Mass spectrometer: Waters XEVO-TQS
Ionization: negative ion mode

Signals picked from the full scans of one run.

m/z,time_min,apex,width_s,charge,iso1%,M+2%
311.374,0.26,4.6e6,42,-,-,-
168.938,0.44,4.9e6,45,-,-,-
245.887,0.57,3.4e7,11,-,-,-
245.759,0.57,3.4e7,11,-,-,-
245.695,0.57,3.1e7,13,-,-,-
245.951,0.57,2.9e7,11,-,-,-
245.823,0.57,2.9e7,11,-,-,-
246.079,0.57,2.8e7,11,-,-,-
246.015,0.57,2.7e7,11,-,-,-
246.143,0.57,2.4e7,13,-,-,-
245.631,0.57,2.4e7,11,-,-,-
245.503,0.57,2.2e7,18,-,-,-
246.207,0.57,2.2e7,13,-,-,-
245.567,0.57,2.0e7,13,-,-,-
240.958,0.57,5.6e6,47,-,-,-
237.309,0.62,5.0e6,42,-,-,-
168.810,0.62,4.7e6,90,-,-,-
239.165,0.66,1.1e7,18,-,-,-
239.101,0.66,9.8e6,11,-,-,-
239.037,0.66,8.6e6,13,-,-,-
238.909,0.66,8.1e6,26,-,-,-
223.865,0.66,5.0e6,34,-,-,-
223.801,0.66,4.8e6,34,-,-,-
223.609,0.66,4.8e6,32,-,-,-
223.993,0.66,4.7e6,24,-,-,-
164.713,0.70,1.0e7,16,-,-,-
240.829,0.70,6.1e6,40,-,-,-
179.309,0.70,4.9e6,24,-,-,-
179.245,0.70,4.9e6,97,-,-,-
325.265,0.75,1.5e7,11,-,-,-
170.795,0.75,9.8e6,18,-,-,-
325.136,0.75,9.6e6,26,-,-,-
339.347,0.75,8.8e6,16,-,-,-
338.771,0.75,8.6e6,16,-,-,-
325.457,0.75,8.3e6,21,-,-,-
339.283,0.75,6.8e6,32,-,-,-
339.219,0.75,6.3e6,42,-,-,-
310.798,0.75,6.2e6,42,-,-,-
171.115,0.75,5.8e6,11,-,-,-
215.031,0.75,5.8e6,47,-,-,-
324.688,0.75,5.5e6,18,-,-,-
311.182,0.75,5.4e6,42,-,-,-
311.246,0.75,4.9e6,40,-,-,-
254.657,0.75,4.8e6,61,-,-,-
169.002,0.75,4.8e6,71,-,-,-
201.203,0.75,4.7e6,103,-,-,-
283.208,0.79,7.0e6,47,-,-,-
310.605,0.79,6.1e6,37,-,-,-
310.670,0.79,6.0e6,42,-,-,-
200.883,0.79,5.8e6,97,-,-,-
282.695,0.79,5.3e6,26,-,-,-
201.075,0.79,5.2e6,42,-,-,-
298.699,0.79,5.1e6,32,-,-,-
115.226,0.79,5.1e6,90,-,-,-
254.785,0.84,1.1e7,26,-,-,-
254.913,0.84,1.0e7,26,-,-,-
282.887,0.84,9.5e6,16,-,-,-
255.425,0.84,9.2e6,18,-,-,-
254.849,0.84,8.4e6,42,-,-,-
283.143,0.84,8.4e6,18,-,-,-
255.489,0.84,7.6e6,47,-,-,-
283.272,0.84,7.1e6,21,-,-,-
283.400,0.84,7.1e6,29,-,-,-
283.464,0.84,6.3e6,37,-,-,-
123.933,0.84,5.5e6,24,-,-,-
240.894,0.84,5.0e6,45,-,-,-
255.553,0.84,4.9e6,13,-,-,-
214.903,0.92,7.1e6,11,-,-,-
124.061,0.92,4.6e6,50,-,-,-
214.967,0.97,7.1e6,16,-,-,-
187.824,0.97,6.5e6,42,-,-,-
187.888,0.97,6.3e6,11,-,-,-
187.696,0.97,6.0e6,18,-,-,-
187.760,0.97,5.8e6,40,-,-,-
187.568,0.97,5.6e6,37,-,-,-
187.504,0.97,5.6e6,26,-,-,-
188.016,0.97,5.2e6,24,-,-,-
187.952,0.97,5.1e6,45,-,-,-
214.775,0.97,5.1e6,18,-,-,-
214.647,0.97,5.0e6,50,-,-,-
162.921,1.01,5.5e6,24,-,-,-
233.276,1.10,1.5e7,32,-,-,-
237.053,1.10,9.3e6,47,-,-,-
269.060,1.10,8.3e6,42,-,-,-
201.139,1.10,5.0e6,55,-,-,-
174.892,1.10,4.8e6,53,-,-,-
179.053,1.14,6.5e6,21,-,-,-
289.225,1.14,6.3e6,42,-,-,-
178.733,1.14,6.0e6,45,-,-,-
311.118,1.14,5.2e6,26,-,-,-
234.812,1.19,1.7e7,53,-,-,-
235.132,1.19,1.4e7,53,-,-,-
235.196,1.19,1.2e7,53,-,-,-
236.540,1.19,6.4e6,50,-,-,-
325.200,1.19,5.4e6,40,-,-,-
310.733,1.19,5.4e6,26,-,-,-
325.329,1.19,5.2e6,26,-,-,-
310.990,1.19,5.0e6,42,-,-,-
288.073,1.23,2.8e7,29,-,-,-
287.817,1.23,2.8e7,32,-,-,-
287.689,1.23,2.7e7,29,-,-,-
288.009,1.23,2.6e7,32,-,-,-
287.560,1.23,2.5e7,29,-,-,-
287.624,1.23,2.4e7,34,-,-,-
288.137,1.23,2.3e7,29,-,-,-
288.201,1.23,2.1e7,32,-,-,-
116.763,1.23,1.9e7,50,-,-,-
287.432,1.23,1.7e7,32,-,-,-
288.265,1.23,1.5e7,32,-,-,-
287.368,1.23,9.8e6,37,-,-,-
234.492,1.23,9.8e6,53,-,-,-
158.759,1.23,9.6e6,58,-,-,-
289.033,1.23,7.9e6,26,-,-,-
291.785,1.23,7.7e6,21,-,-,-
291.849,1.23,7.6e6,21,-,-,-
289.097,1.23,7.4e6,29,-,-,-
232.059,1.23,7.3e6,32,-,-,-
292.169,1.23,7.2e6,13,-,-,-
292.105,1.23,6.8e6,21,-,-,-
288.649,1.23,6.8e6,37,-,-,-
291.529,1.23,6.7e6,21,-,-,-
291.657,1.23,6.2e6,26,-,-,-
158.503,1.23,6.1e6,58,-,-,-
231.675,1.23,5.6e6,40,-,-,-
116.378,1.23,5.5e6,47,-,-,-
291.593,1.23,5.1e6,26,-,-,-
287.881,1.27,2.8e7,32,-,-,-
287.752,1.27,2.8e7,32,-,-,-
287.945,1.27,2.6e7,29,-,-,-
287.496,1.27,2.0e7,26,-,-,-
288.329,1.27,1.3e7,26,-,-,-
116.506,1.27,1.3e7,47,-,-,-
288.393,1.27,9.8e6,29,-,-,-
291.913,1.27,9.2e6,16,-,-,-
288.969,1.27,8.3e6,37,-,-,-
236.989,1.27,8.3e6,50,-,-,-
288.841,1.27,7.4e6,32,-,-,-
292.041,1.27,6.1e6,32,-,-,-
289.161,1.27,5.8e6,26,-,-,-
246.015,1.27,5.0e6,55,-,-,-
236.797,1.32,9.3e6,50,-,-,-
288.905,1.32,8.1e6,29,-,-,-
269.124,1.32,7.6e6,50,-,-,-
283.079,1.32,7.5e6,40,-,-,-
237.181,1.32,7.1e6,50,-,-,-
244.030,1.32,6.3e6,47,-,-,-
231.803,1.32,6.2e6,53,-,-,-
217.976,1.32,5.1e6,53,-,-,-
178.797,1.32,4.7e6,105,-,-,-
291.465,1.32,4.6e6,16,-,-,-
61.896,1.36,1.8e7,40,-,-,-
235.004,1.36,1.7e7,53,-,-,-
234.684,1.36,1.5e7,55,-,-,-
234.748,1.36,1.5e7,53,-,-,-
178.925,1.36,5.4e6,50,-,-,-
231.867,1.36,5.3e6,53,-,-,-
255.233,1.36,5.3e6,45,-,-,-
325.265,1.36,5.0e6,26,-,-,-
235.068,1.41,2.1e7,45,-,-,-
234.876,1.41,1.8e7,50,-,-,-
62.024,1.41,1.4e7,40,-,-,-
234.620,1.41,1.4e7,55,-,-,-
61.576,1.41,1.1e7,42,-,-,-
61.512,1.41,8.0e6,45,-,-,-
235.324,1.41,6.7e6,53,-,-,-
245.951,1.41,5.1e6,47,-,-,-
245.823,1.41,5.1e6,37,-,-,-
117.083,1.45,2.0e7,50,-,-,-
234.940,1.45,1.8e7,50,-,-,-
62.088,1.45,1.6e7,40,-,-,-
61.960,1.45,1.6e7,37,-,-,-
62.216,1.45,1.4e7,32,-,-,-
62.152,1.45,1.3e7,47,-,-,-
325.008,1.45,4.7e6,42,-,-,-
61.768,1.49,1.2e7,40,-,-,-
116.442,1.49,1.0e7,50,-,-,-
236.732,1.49,7.7e6,55,-,-,-
266.948,1.49,7.0e6,50,-,-,-
62.280,1.49,6.5e6,45,-,-,-
200.691,1.49,5.3e6,50,-,-,-
254.785,1.49,5.2e6,47,-,-,-
324.944,1.49,5.1e6,40,-,-,-
237.309,1.49,4.6e6,45,-,-,-
61.640,1.54,1.2e7,42,-,-,-
234.556,1.54,1.2e7,53,-,-,-
135.969,1.54,7.0e6,32,-,-,-
135.841,1.54,6.8e6,37,-,-,-
136.097,1.54,6.6e6,53,-,-,-
220.856,1.54,5.9e6,29,-,-,-
135.648,1.54,5.4e6,55,-,-,-
267.332,1.54,5.2e6,53,-,-,-
99.797,1.54,5.1e6,45,-,-,-
374.810,1.54,5.0e6,87,-,-,-
282.823,1.54,4.7e6,42,-,-,-
216.567,1.58,2.8e7,58,-,-,-
117.019,1.58,2.4e7,50,-,-,-
116.955,1.58,2.2e7,47,-,-,-
116.827,1.58,2.0e7,50,-,-,-
61.832,1.58,1.4e7,40,-,-,-
243.838,1.58,6.9e6,32,-,-,-
